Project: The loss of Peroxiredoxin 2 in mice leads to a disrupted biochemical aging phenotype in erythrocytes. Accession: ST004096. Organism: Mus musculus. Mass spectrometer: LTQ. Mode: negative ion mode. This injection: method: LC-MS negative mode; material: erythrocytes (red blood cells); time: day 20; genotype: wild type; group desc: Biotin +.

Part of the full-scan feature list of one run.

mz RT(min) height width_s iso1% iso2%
454.2 6.43 1.2e3 3 - -
395.2 6.43 1.1e3 6 - -
494.6 6.43 1.1e3 6 - -
498.6 6.43 1.0e3 6 - -
406.7 6.43 1.0e3 4 - -
160.3 6.44 4.2e3 5 - -
418.5 6.44 2.7e3 3 - -
234.0 6.44 1.8e3 4 - -
264.4 6.44 1.7e3 4 - -
366.2 6.44 1.5e3 2 - -
265.5 6.44 1.3e3 6 - -
492.3 6.44 1.2e3 5 - -
335.7 6.44 1.1e3 5 - -
432.1 6.44 9.5e2 3 - -
156.3 6.44 3.0e3 12 - -
601.9 6.44 1.5e3 2 - -
344.7 6.44 1.5e3 4 - -
581.8 6.44 1.4e3 2 - -
446.0 6.44 1.4e3 2 - -
322.8 6.44 1.2e3 6 - -
410.1 6.44 1.1e3 4 - -
400.2 6.44 9.5e2 5 - -
194.3 6.45 4.9e3 7 - -
315.5 6.45 3.9e3 11 - -
270.4 6.45 2.8e3 5 - -
275.9 6.45 2.2e3 3 - -
356.2 6.45 1.8e3 3 - -
291.2 6.45 1.8e3 6 - -
526.7 6.45 1.4e3 2 - -
434.6 6.45 1.4e3 3 - -
491.6 6.45 1.2e3 2 - -
532.0 6.45 1.1e3 4 - -
425.8 6.45 1.1e3 3 - -
472.3 6.45 9.3e2 3 - -
120.4 6.46 1.0e4 6 - -
217.1 6.46 3.3e3 6 - -
140.2 6.46 3.0e3 2 - -
236.3 6.46 2.7e3 3 - -
429.4 6.46 2.3e3 5 36 -
268.3 6.46 2.1e3 4 - -
350.5 6.46 1.9e3 3 - -
340.9 6.46 1.7e3 1 - -
325.8 6.46 1.5e3 3 - -
371.7 6.46 1.3e3 6 - -
388.8 6.46 1.3e3 7 - -
456.6 6.46 1.2e3 2 - -
354.5 6.46 1.1e3 4 - -
357.1 6.46 1.1e3 2 - -
554.2 6.46 9.5e2 3 - -
195.1 6.46 8.3e3 10 - -
204.1 6.46 2.5e3 6 - -
302.3 6.46 2.2e3 4 - -
394.6 6.46 1.2e3 3 - -
455.3 6.46 1.1e3 7 - -
520.5 6.46 9.8e2 4 - -
392.0 6.46 9.3e2 5 - -
250.6 6.47 5.1e3 5 - -
482.8 6.47 1.7e3 3 - -
568.4 6.47 1.4e3 3 - -
309.5 6.47 1.1e3 3 - -
382.9 6.47 1.1e3 3 - -
600.8 6.47 1.1e3 3 - -
665.4 6.47 9.4e2 6 - -
424.6 6.48 1.7e3 4 - -
420.1 6.48 1.5e3 3 - -
477.0 6.48 1.3e3 3 - -
399.7 6.48 1.2e3 3 - -
415.0 6.48 1.1e3 3 - -
584.4 6.48 1.1e3 2 - -
411.2 6.48 9.9e2 3 - -
423.3 6.48 9.8e2 4 - -
438.1 6.48 9.7e2 2 - -
471.5 6.48 9.5e2 3 - -
434.0 6.48 1.5e3 2 - -
460.8 6.48 1.3e3 7 - -
481.5 6.48 1.1e3 3 - -
453.3 6.48 1.1e3 3 - -
508.5 6.48 1.0e3 3 - -
326.5 6.49 1.3e3 3 - -
522.9 6.49 1.2e3 7 - -
360.8 6.49 1.1e3 4 - -
368.5 6.49 9.8e2 5 - -
338.3 6.50 3.2e3 8 - -
329.1 6.50 2.1e3 5 - -
336.7 6.50 1.4e3 3 - -
493.7 6.50 1.0e3 3 - -
238.3 6.51 1.3e3 6 - -
291.1 6.51 1.2e3 3 - -
305.3 6.51 1.2e3 6 32 -
458.7 6.51 1.1e3 3 - -
574.2 6.51 1.0e3 3 - -
315.8 6.51 3.7e3 2 - -
273.0 6.51 1.9e3 8 - -
524.5 6.51 1.5e3 4 - -
340.7 6.51 1.3e3 2 - -
378.8 6.51 1.2e3 3 - -
240.4 6.52 2.1e3 5 - -
288.1 6.52 1.8e3 6 - -
325.5 6.52 1.6e3 3 - -
378.2 6.52 1.1e3 7 - -
467.3 6.53 9.8e2 3 - -
313.2 6.53 2.3e3 3 - -
350.2 6.53 2.0e3 9 - -
312.2 6.53 1.5e3 3 - -
309.1 6.53 1.1e3 3 - -
314.3 6.54 2.5e3 6 - -
335.5 6.54 1.1e3 2 - -
332.6 6.55 1.2e3 3 - -
411.9 6.55 1.1e3 3 - -
407.3 6.55 9.6e2 3 - -
246.0 6.56 5.6e3 20 - -
410.3 6.56 1.1e3 3 - -
341.1 6.56 1.1e3 4 - -
510.7 6.56 1.1e3 4 - -
468.8 6.56 1.1e3 4 - -
461.6 6.56 9.9e2 2 45 -
351.1 6.56 3.3e3 7 - -
464.7 6.56 1.2e3 2 - -
315.3 6.57 2.0e3 6 - -
266.4 6.57 1.7e3 3 - -
420.8 6.57 9.6e2 3 - -
315.0 6.59 1.4e3 3 - -
309.3 6.59 1.0e3 8 - -
322.8 6.59 9.4e2 3 - -
266.8 6.60 1.6e3 2 - -
275.0 6.62 1.9e3 3 - -
234.2 6.62 1.3e3 3 - -
338.9 6.62 1.6e3 2 - -
268.4 6.64 1.2e3 6 - -
303.2 6.65 1.3e3 5 - -
288.0 6.65 1.0e3 6 - -
388.9 6.65 9.5e2 2 - -
372.9 6.65 1.9e3 3 - -
332.7 6.65 1.1e3 7 - -
374.0 6.67 1.2e3 2 - -
338.2 6.68 1.6e3 5 - -
287.2 6.70 2.2e3 11 - -
327.7 6.71 1.2e3 3 - -
258.3 6.71 1.1e3 6 - -
372.7 6.71 1.1e3 4 - -
314.7 6.71 1.1e3 3 - -
266.4 6.71 1.6e3 3 - -
363.1 6.75 1.3e3 15 - -
326.8 6.76 1.4e3 5 - -
315.9 6.78 1.4e3 3 - -
337.9 6.78 1.0e3 8 - -
212.2 6.79 3.2e3 11 - -
294.6 6.79 9.4e2 4 - -
272.6 6.80 1.4e3 4 - -
338.8 6.80 1.2e3 10 - -
273.0 6.81 1.6e3 3 - -
295.3 6.81 1.2e3 3 - -
363.5 6.81 1.1e3 5 - -
303.3 6.81 1.5e3 3 - -
206.2 6.81 1.4e3 28 - -
308.7 6.81 1.0e3 5 - -
100.3 6.82 6.2e3 3 - -
316.7 6.82 3.9e3 3 - -
264.2 6.82 1.2e3 4 - -
274.8 6.83 1.9e3 5 - -
331.5 6.84 9.7e2 3 - -
298.3 6.84 1.0e3 8 - -
288.1 6.86 1.3e3 8 - -
238.2 6.86 1.2e3 6 - -
311.5 6.86 1.1e3 3 - -
236.2 6.86 1.1e3 6 - -
287.2 6.87 1.9e3 17 - -
222.2 6.88 2.3e3 12 - -
226.2 6.88 1.5e3 13 - -
313.3 6.88 1.3e3 5 - -
314.5 6.88 1.2e3 5 - -
240.1 6.88 1.2e3 9 - -
247.0 6.89 2.2e3 11 - -
272.4 6.89 1.9e3 2 - -
315.1 6.89 1.5e3 11 - -
266.6 6.90 1.6e3 4 - -
316.8 6.92 3.6e3 5 - -
248.1 6.93 1.1e3 13 - -
314.2 6.94 1.3e3 3 - -
268.5 6.94 1.2e3 4 - -
120.3 6.95 5.1e3 18 - -
406.9 6.95 9.3e2 7 - -
274.3 6.96 1.5e3 7 - -
272.8 6.96 1.2e3 9 - -
266.2 6.97 1.1e3 3 - -
288.2 6.97 1.4e3 6 - -
265.1 6.97 1.3e3 7 - -
295.1 6.97 1.3e3 12 - -
332.7 6.97 1.0e3 8 - -
244.7 6.98 2.1e3 2 - -
328.9 6.99 1.9e3 5 - -
238.3 6.99 9.5e2 6 - -
351.2 7.00 2.3e3 9 - -
312.7 7.00 1.2e3 6 - -
315.6 7.01 1.7e3 2 - -
274.9 7.02 1.7e3 5 - -
266.5 7.02 1.2e3 3 - -
338.0 7.02 9.4e2 2 - -
194.4 7.03 2.5e3 3 - -
363.3 7.05 1.3e3 3 - -
